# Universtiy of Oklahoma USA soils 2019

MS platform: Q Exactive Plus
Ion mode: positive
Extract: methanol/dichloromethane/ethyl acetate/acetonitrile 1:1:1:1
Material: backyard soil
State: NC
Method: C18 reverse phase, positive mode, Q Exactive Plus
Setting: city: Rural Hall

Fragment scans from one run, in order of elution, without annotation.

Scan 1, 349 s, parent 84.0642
56.050|999
55.070|35
52.955|35

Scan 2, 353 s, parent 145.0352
145.035|197
140.029|23
122.019|999
121.966|108
120.024|22
104.009|35
97.008|137
78.998|68
62.930|59
60.987|37

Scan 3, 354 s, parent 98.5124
70.066|22
56.965|999

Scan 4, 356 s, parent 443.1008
443.100|999
415.106|70
311.081|77
293.068|31
267.053|97
238.039|27
220.028|87
215.022|134
197.012|491
179.001|92
163.027|89
160.990|22
149.060|604
119.001|22
105.034|491
95.049|25
56.965|149

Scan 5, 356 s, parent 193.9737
152.947|40
135.044|999
107.049|153
58.066|227

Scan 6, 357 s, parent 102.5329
88.023|214
79.018|310
70.013|104
56.965|999

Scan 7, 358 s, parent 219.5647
215.022|74
197.012|261
187.028|23
179.001|94
163.028|65
119.002|27
106.037|47
105.034|999
95.049|98
77.039|21
69.925|25
56.965|151
53.039|51

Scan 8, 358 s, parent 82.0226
74.038|51
71.568|94
67.511|103
56.965|999

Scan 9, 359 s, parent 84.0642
66.918|39
56.050|999

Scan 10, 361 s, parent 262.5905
256.061|22
251.082|163
242.077|69
240.076|38
237.072|116
231.071|23
228.066|999
219.061|363
210.055|65
201.048|46
125.986|56
102.970|106
84.960|978
56.965|54

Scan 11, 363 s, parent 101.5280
88.023|168
79.018|484
70.013|149
59.061|35
56.965|999

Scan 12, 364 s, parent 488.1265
488.126|364
465.110|816
447.100|999
446.863|38
437.112|180
428.851|27
421.084|32
419.175|50
419.105|180
411.039|28
409.044|34
403.068|35
366.152|27
335.152|194
281.144|39
256.060|36
229.936|26
218.948|163
200.938|40
176.938|167
158.927|199
117.129|24
58.961|33
56.966|35

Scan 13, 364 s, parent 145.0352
145.035|201
140.029|30
122.019|999
121.966|163
120.024|29
104.009|32
97.008|122
84.960|22
78.997|61
62.930|58
60.987|23

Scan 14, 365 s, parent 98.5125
70.066|30
57.045|29
56.965|999

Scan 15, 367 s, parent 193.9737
176.070|23
170.958|20
135.044|999
107.049|184
58.066|287

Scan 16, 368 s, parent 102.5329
88.024|183
79.018|366
70.013|109
56.965|999

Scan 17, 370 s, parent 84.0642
69.058|43
62.018|41
56.050|999

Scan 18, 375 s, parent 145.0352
145.035|233
122.019|999
121.966|198
120.024|24
104.009|35
103.956|28
97.008|139
84.960|25
78.998|55
62.930|80
60.987|33

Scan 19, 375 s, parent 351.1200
351.120|999
300.915|29
282.905|129
220.933|25
192.956|17
105.034|37
90.977|242
63.067|15

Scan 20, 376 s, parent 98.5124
70.066|21
57.045|22
56.965|999

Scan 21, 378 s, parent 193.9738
176.071|27
170.958|29
152.947|24
135.044|999
107.049|177
58.066|240

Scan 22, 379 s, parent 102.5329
88.023|169
79.018|436
70.042|73
70.038|24
70.013|147
56.965|999

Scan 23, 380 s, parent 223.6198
220.028|205
215.022|164
208.064|24
202.017|49
200.996|117
200.973|73
199.996|82
197.012|595
179.001|104
177.980|119
177.956|46
176.980|137
155.974|62
105.034|999
95.049|65
71.086|48
57.071|93
56.965|215
53.039|24

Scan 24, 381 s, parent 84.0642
56.050|999

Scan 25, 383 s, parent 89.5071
72.081|999
72.045|96
63.075|46
61.029|248

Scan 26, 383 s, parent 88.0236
88.022|47
71.013|172
70.066|999
60.081|37

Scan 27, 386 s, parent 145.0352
145.035|235
140.030|32
122.019|999
121.966|249
120.024|27
104.009|43
103.956|24
97.008|117
84.960|29
78.998|64
62.930|114
60.987|28

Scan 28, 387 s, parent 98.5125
70.066|24
57.045|24
56.965|999

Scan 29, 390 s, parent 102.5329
91.028|23
88.023|218
79.018|480
70.013|109
56.965|999

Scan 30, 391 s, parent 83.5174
61.604|706
56.050|999
52.335|564
51.122|523
50.600|572

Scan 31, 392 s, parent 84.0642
65.943|46
56.050|999
54.977|36
53.978|41

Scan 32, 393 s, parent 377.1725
377.170|999
335.925|38
330.921|35
317.915|30
317.148|29
312.910|267
294.901|107
234.936|29
177.016|23
148.016|21
138.822|25
91.054|40
69.895|23
65.882|21
52.043|26

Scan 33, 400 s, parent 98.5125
70.066|30
57.045|29
56.965|999

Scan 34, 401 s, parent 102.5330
88.023|148
79.018|427
70.013|107
56.965|999

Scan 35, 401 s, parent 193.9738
170.957|46
152.947|33
135.044|999
107.049|171
58.066|276
56.965|32

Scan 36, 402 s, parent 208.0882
184.969|22
176.067|26
167.013|92
143.997|240
125.986|173
120.981|42
102.970|159
84.960|999
56.965|38

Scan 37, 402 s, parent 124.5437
107.061|294
84.056|219
84.045|126
83.061|999

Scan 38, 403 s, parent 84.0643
56.050|999

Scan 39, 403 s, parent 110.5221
99.014|79
97.029|32
97.010|105
96.010|106
90.948|51
88.023|91
88.005|228
87.004|999
79.018|28
77.999|164
72.938|64
69.045|47
60.045|59
56.965|104

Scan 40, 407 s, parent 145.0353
145.035|243
122.019|999
121.966|467
120.024|36
104.009|43
103.956|62
97.008|113
84.960|41
78.997|59
71.000|28
62.930|231
